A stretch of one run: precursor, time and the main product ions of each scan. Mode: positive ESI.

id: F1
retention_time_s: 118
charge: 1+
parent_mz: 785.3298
m_z: [102.0550, 201.0871, 239.1391, 243.1337, 257.1497, 267.1338, 285.1448, 323.1603, 341.1708, 369.1656]
h: [32, 89, 38, 28, 33, 44, 26, 29, 100, 29]

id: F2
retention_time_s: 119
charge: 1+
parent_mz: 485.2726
m_z: [175.1190, 179.0816, 197.0922, 197.1284, 243.1339, 310.1762, 354.2136, 371.2403, 372.2435, 485.2716]
h: [14, 5, 7, 24, 18, 8, 4, 100, 11, 5]

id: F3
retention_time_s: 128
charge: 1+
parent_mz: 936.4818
m_z: [155.0815, 244.1291, 414.1988, 493.2401, 511.2510, 512.2536, 568.2726, 569.2759, 778.4084, 936.4821]
h: [6, 6, 16, 8, 100, 13, 36, 8, 14, 14]

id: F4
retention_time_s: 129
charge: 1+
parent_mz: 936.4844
m_z: [244.1293, 414.1986, 511.2510, 512.2538, 568.2728, 569.2764, 675.3463, 693.3572, 778.4104, 936.4818]
h: [8, 16, 100, 11, 43, 6, 6, 6, 12, 16]

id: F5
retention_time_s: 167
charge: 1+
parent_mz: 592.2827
m_z: [102.0549, 201.0869, 215.1392, 216.0867, 243.1340, 244.0816, 332.1816, 357.1657, 358.1693, 486.2083]
h: [8, 20, 12, 8, 85, 100, 13, 54, 7, 18]

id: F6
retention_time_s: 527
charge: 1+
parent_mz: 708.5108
m_z: [123.0804, 439.2037, 495.2661, 496.2699, 551.3285, 552.3318, 607.3914, 608.3951, 663.4536, 664.4575]
h: [4, 4, 73, 10, 100, 22, 61, 22, 16, 7]

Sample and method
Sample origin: Streptomyces sp. OK885
Acquired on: Q Exactive
Material: culture supernatant
Strain: Streptomyces sp. OK885
Method: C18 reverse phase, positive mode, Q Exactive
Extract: methanol-water (1:1)
Medium: R2A
Dataset: Populus trees 153 microbial isolates
Repository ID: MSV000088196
